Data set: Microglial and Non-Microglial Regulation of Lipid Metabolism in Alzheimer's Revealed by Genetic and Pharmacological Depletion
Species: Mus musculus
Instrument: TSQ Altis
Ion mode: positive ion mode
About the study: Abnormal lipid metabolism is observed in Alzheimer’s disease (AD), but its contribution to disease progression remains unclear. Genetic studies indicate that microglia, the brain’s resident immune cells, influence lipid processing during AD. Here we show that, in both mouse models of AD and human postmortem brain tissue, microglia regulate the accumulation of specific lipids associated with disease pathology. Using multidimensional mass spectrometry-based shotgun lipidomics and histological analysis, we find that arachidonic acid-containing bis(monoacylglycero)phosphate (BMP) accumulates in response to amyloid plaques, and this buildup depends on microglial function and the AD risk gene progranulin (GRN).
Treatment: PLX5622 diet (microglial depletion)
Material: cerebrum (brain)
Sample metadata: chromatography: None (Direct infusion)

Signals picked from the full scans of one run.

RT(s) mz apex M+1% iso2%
2 926.4 4.4e5 - -
6 970.7 3.0e5 - -
6 878.8 2.4e5 - -
6 996.3 1.6e5 - -
6 640.1 2.1e5 - -
6 935.1 2.1e5 - -
6 932.3 2.0e5 - -
7 614.6 2.8e5 - -
7 825.9 2.6e5 - -
7 936.9 2.0e5 - -
8 631.1 2.6e5 - -
8 964.2 1.8e5 - -
9 666.7 1.4e5 - -
10 877.0 2.4e5 - -
10 979.9 1.6e5 - -
10 896.8 2.9e5 - -
10 931.5 2.5e5 - -
10 892.7 2.3e5 - -
10 946.3 1.7e5 - -
11 989.6 2.5e5 - -
11 987.3 2.1e5 90 -
11 974.9 2.1e5 - -
12 605.2 3.9e5 - -
12 914.2 2.7e5 - -
12 942.7 2.4e5 - -
12 612.6 2.3e5 - -
12 922.2 2.1e5 - -
13 669.1 3.5e5 - -
13 858.1 2.1e5 - -
13 906.1 2.1e5 - -
13 993.2 2.1e5 86 -
13 920.0 1.9e5 - -
13 966.4 1.9e5 - -
14 860.1 2.3e5 - -
14 977.9 1.7e5 - -
14 657.4 3.3e5 - -
14 909.8 2.1e5 - -
14 634.8 1.6e5 - -
15 968.9 2.6e5 94 -
15 955.9 2.0e5 - -
15 608.6 1.7e5 - -
16 718.0 3.7e5 - -
16 927.8 3.0e5 - -
16 992.8 2.2e5 - -
17 914.8 7.7e5 - -
17 658.5 2.6e5 - -
17 971.0 2.4e5 - -
17 633.8 2.3e5 - -
17 995.8 2.3e5 - -
17 932.6 2.2e5 - -
17 926.1 1.8e5 - -
18 944.3 2.4e5 86 -
18 637.3 2.2e5 - -
18 882.1 2.2e5 89 -
18 915.3 2.0e5 - -
18 977.5 1.9e5 - -
18 957.3 1.8e5 - -
18 716.7 6.7e5 - -
18 998.2 2.3e5 - -
18 938.3 2.3e5 - -
18 980.3 2.2e5 - -
18 873.0 2.1e5 - -
18 931.2 2.0e5 - -
18 606.8 1.7e5 - -
19 829.6 8.8e5 - -
19 965.7 2.3e5 84 -
19 977.3 2.2e5 - -
19 610.3 1.6e5 - -
20 691.6 3.6e5 - -
20 919.5 3.1e5 - -
20 895.1 3.0e5 - -
20 645.3 2.9e5 - -
20 892.3 2.7e5 - -
20 999.2 2.4e5 - -
20 917.1 2.3e5 - -
20 868.2 2.1e5 - -
20 678.2 2.0e5 - -
20 890.8 1.7e5 - -
21 601.1 3.8e5 - -
21 727.2 3.6e5 - -
21 972.5 2.5e5 88 -
21 961.6 2.2e5 - -
21 940.3 2.2e5 94 -
21 926.9 2.1e5 - -
21 637.7 1.7e5 - -
21 614.3 1.6e5 - -
22 990.5 2.8e5 - -
22 992.4 2.5e5 - -
22 615.6 2.2e5 - -
22 954.7 3.0e5 - -
22 905.6 2.3e5 - -
23 960.0 2.0e5 - -
23 892.0 1.7e5 - -
24 933.8 2.9e5 - -
24 987.1 2.6e5 - -
24 989.0 2.5e5 - -
24 609.8 1.7e5 - -
24 624.8 1.2e5 - -
25 890.6 4.7e5 - -
25 688.8 3.1e5 - -
25 970.7 2.7e5 - -
25 889.1 2.6e5 - -
25 952.0 2.5e5 - -
25 901.0 2.3e5 - -
25 992.0 2.2e5 - -
25 602.9 2.1e5 - -
25 888.2 2.1e5 - -
25 943.0 2.0e5 - -
25 620.0 1.9e5 - -
25 979.3 1.8e5 - -
25 685.9 1.7e5 - -
26 731.2 5.8e5 - -
26 869.9 3.2e5 - -
26 902.6 2.5e5 - -
26 718.9 2.3e5 - -
26 998.3 1.9e5 - -
26 966.2 1.7e5 - -
26 995.3 1.6e5 - -
26 826.3 3.7e5 - -
26 922.7 2.6e5 79 -
26 879.8 2.5e5 - -
26 628.5 2.4e5 - -
26 937.5 2.2e5 - -
26 657.0 1.7e5 - -
26 607.2 1.6e5 - -
26 636.4 1.4e5 - -
27 882.5 2.6e5 - -
27 955.4 2.3e5 - -
27 940.8 1.7e5 - -
28 896.5 8.2e5 - -
28 895.4 4.1e5 - -
28 989.2 2.2e5 - -
28 983.1 2.1e5 - -
28 997.9 2.0e5 - -
28 980.8 2.0e5 - -
28 985.9 2.0e5 - -
29 949.8 2.7e5 - -
29 947.7 2.2e5 92 -
29 905.8 2.2e5 88 -
29 974.0 2.2e5 - -
29 858.0 2.2e5 - -
29 959.4 2.0e5 - -
29 606.8 1.4e5 - -
30 877.6 4.8e5 64 -
30 968.4 3.3e5 - -
30 995.9 1.9e5 - -
30 605.2 1.7e5 - -
30 616.6 1.7e5 - -
30 638.0 1.5e5 - -
30 751.0 4.9e5 - -
30 894.3 2.7e5 - -
30 912.9 2.2e5 - -
30 604.2 2.0e5 - -
30 966.5 2.0e5 - -
30 978.4 2.0e5 - -
31 872.5 3.1e5 - -
32 823.0 5.6e5 84 -
32 898.2 3.0e5 - -
32 613.6 2.3e5 - -
32 909.5 2.1e5 - -
32 923.0 1.8e5 - -
33 916.3 2.6e5 - -
33 716.2 2.3e5 - -
33 868.2 2.2e5 - -
33 998.8 2.2e5 - -
33 617.1 1.7e5 - -
34 896.1 2.8e5 - -
34 614.7 2.7e5 - -
34 615.8 2.5e5 - -
34 878.3 2.3e5 - -
34 906.5 2.3e5 - -
34 861.0 2.1e5 - -
34 976.7 1.9e5 - -
34 954.7 1.9e5 - -
34 874.1 1.9e5 - -
34 948.6 1.7e5 - -
34 988.9 1.5e5 - -
34 665.7 1.4e5 - -
34 732.6 6.1e5 - -
34 719.5 3.4e5 - -
34 690.6 3.4e5 - -
34 861.8 2.7e5 - -
34 894.8 2.4e5 - -
34 926.9 2.3e5 - -
34 643.5 2.3e5 - -
34 961.3 2.0e5 - -
34 933.2 2.0e5 - -
35 746.7 1.1e6 - -
35 744.6 6.2e5 - -
35 913.4 3.4e5 - -
35 688.1 3.1e5 - -
35 904.0 2.5e5 - -
35 920.3 2.4e5 - -
35 941.8 2.4e5 - -
35 958.6 2.3e5 - -
35 991.8 2.1e5 - -
35 978.0 2.1e5 - -
35 924.8 1.9e5 - -
35 642.6 1.8e5 - -
35 893.2 1.7e5 - -
35 656.9 1.6e5 - -
36 971.7 3.0e5 - -
36 882.9 2.2e5 - -
36 925.8 2.0e5 - -
36 648.6 1.7e5 - -
36 611.5 1.6e5 - -
37 830.8 4.9e5 - -
37 729.9 3.8e5 - -
37 991.1 3.4e5 - -
37 973.5 2.4e5 - -
37 918.5 2.3e5 - -
37 655.4 2.3e5 - -
37 993.4 2.2e5 - -
37 988.4 2.1e5 - -
37 619.1 2.0e5 - -
37 960.9 1.8e5 - -
37 964.4 1.8e5 - -
37 949.4 1.7e5 - -
38 633.7 2.3e5 - -
38 935.2 2.2e5 - -
38 888.6 2.1e5 - -
38 934.7 2.0e5 - -
38 959.5 1.9e5 - -
38 955.8 1.9e5 - -
38 936.8 1.8e5 - -
38 929.0 1.8e5 - -
38 901.3 2.4e5 - -
38 617.4 1.8e5 - -
38 637.8 1.8e5 - -
38 650.6 1.8e5 - -
38 626.0 1.3e5 - -
39 930.0 2.3e5 - -
39 966.7 2.2e5 - -
39 903.1 1.8e5 - -
39 647.0 1.4e5 - -
40 879.7 2.2e5 - -
40 994.7 2.1e5 - -
40 881.2 1.4e5 - -
40 966.2 1.3e5 - -
41 960.4 2.0e5 - -
41 951.7 1.9e5 - -
41 939.8 1.8e5 - -
42 723.3 1.9e6 - -
42 669.4 3.6e5 - -
42 860.6 3.6e5 78 -
42 896.5 3.5e5 - -
42 952.6 3.4e5 - -
42 912.1 2.9e5 - -
42 956.5 2.5e5 - -
42 876.3 2.4e5 - -
42 604.5 2.2e5 - -
42 979.9 2.2e5 - -
42 976.4 2.0e5 - -
42 649.1 1.9e5 - -
42 954.1 1.8e5 90 -
42 620.2 1.8e5 - -
42 650.1 1.3e5 - -
42 718.4 3.0e5 - -
42 970.1 2.5e5 - -
42 950.3 2.4e5 - -
42 663.7 2.0e5 - -
42 666.3 1.9e5 - -
42 963.0 1.9e5 93 -
42 948.2 1.8e5 - -
42 661.7 1.4e5 - -
43 828.3 5.4e5 - -
43 826.3 3.3e5 82 -
43 925.5 3.2e5 - -
43 884.1 2.5e5 - -
43 972.3 2.5e5 - -
43 942.7 2.5e5 74 -
43 602.5 2.4e5 - -
43 645.2 2.3e5 - -
43 678.1 2.1e5 - -
43 659.2 1.9e5 - -
43 921.4 1.8e5 - -
43 923.7 1.7e5 - -
43 999.1 1.5e5 - -
43 668.6 1.3e5 - -
43 642.2 1.2e5 - -
44 750.7 8.4e5 - -
44 871.8 2.9e5 - -
44 703.1 2.9e5 - -
44 672.3 2.2e5 - -
44 979.2 2.1e5 - -
44 987.8 2.0e5 - -
44 712.9 1.3e5 - -
44 610.5 1.2e5 - -
45 749.9 3.5e5 - -
45 863.3 2.2e5 - -
45 931.0 2.1e5 - -
45 634.9 1.8e5 - -
45 991.4 1.8e5 - -
45 641.2 1.7e5 - -
45 639.0 1.6e5 - -
45 905.0 1.5e5 - -
46 897.1 2.7e5 - -
46 884.8 2.2e5 - -
46 716.1 2.2e5 - -
46 994.3 2.0e5 - -
46 985.8 1.5e5 - -
47 878.2 1.8e5 - -
47 893.2 1.7e5 - -
47 608.9 1.4e5 - -
47 642.5 1.4e5 - -
47 729.2 2.9e5 - -
47 904.2 2.4e5 - -
47 687.1 1.8e5 - -
47 615.0 1.4e5 - -
47 606.9 1.1e5 - -
48 902.7 2.3e5 - -
48 618.4 2.3e5 - -
48 939.1 2.1e5 - -
48 937.0 1.9e5 - -
48 924.2 1.9e5 - -
48 713.8 1.9e5 - -
48 933.5 1.8e5 - -
48 960.8 1.6e5 - -
49 826.0 3.3e5 - -
49 691.4 3.1e5 - -
49 728.7 2.9e5 - -
49 915.4 2.7e5 - -
49 887.1 2.0e5 - -
49 923.1 1.8e5 - -
49 886.1 1.7e5 - -
50 982.9 2.3e5 - -
50 638.4 2.1e5 - -
50 626.4 1.4e5 - -
50 607.6 1.3e5 - -
50 612.8 1.1e5 - -
51 913.0 2.1e5 - -
51 993.9 2.0e5 89 -
51 934.3 2.0e5 - -
51 890.1 1.8e5 - -
51 964.5 1.8e5 - -
51 852.9 2.9e5 - -
51 945.7 2.5e5 - -
51 977.9 2.3e5 - -
51 906.1 1.6e5 - -
51 656.1 1.2e5 - -
52 984.1 2.2e5 - -
52 858.2 2.0e5 - -
52 877.2 1.9e5 - -
52 662.6 1.8e5 - -
52 614.4 1.5e5 - -
52 601.9 1.5e5 - -
52 627.0 1.4e5 - -
53 629.6 3.9e5 - -
53 909.9 2.5e5 - -
53 942.2 2.1e5 - -
53 936.2 1.9e5 - -
53 618.1 1.4e5 - -
53 611.8 1.3e5 - -
53 637.8 1.1e5 - -
54 871.8 2.9e5 79 -
54 624.4 2.6e5 - -
54 865.8 2.4e5 - -
54 869.9 2.0e5 - -
54 961.7 1.9e5 - -
54 634.4 1.9e5 - -
54 933.9 1.7e5 - -
54 605.0 1.5e5 - -
54 665.8 1.2e5 - -
54 656.8 1.1e5 - -
55 746.4 1.2e6 - -
55 957.1 2.5e5 - -
55 902.4 2.4e5 - -
55 919.0 2.0e5 - -
55 928.1 1.9e5 91 -
55 671.7 1.8e5 - -
55 977.3 1.7e5 97 -
55 976.7 1.7e5 - -
55 975.4 1.5e5 - -
55 906.7 3.1e5 - -
55 721.0 2.4e5 - -
55 880.7 2.4e5 - -
55 649.5 2.2e5 - -
55 890.7 2.1e5 - -
55 650.5 2.0e5 - -
55 640.2 1.4e5 - -
56 920.7 2.4e5 - -
56 894.9 2.4e5 - -
56 988.0 2.1e5 - -
56 646.0 2.0e5 - -
56 996.8 1.9e5 - -
56 949.3 1.9e5 - -
56 644.1 1.3e5 - -
56 666.2 1.1e5 - -
57 822.4 6.9e5 - -
57 864.4 3.2e5 - -
57 870.3 2.6e5 - -
57 985.4 2.2e5 - -
57 948.7 2.1e5 - -
57 925.9 2.0e5 - -
57 631.9 1.7e5 - -
57 648.1 1.6e5 - -
57 952.9 1.4e5 - -
57 616.3 1.4e5 - -
58 968.7 2.3e5 - -
58 979.4 2.1e5 83 -
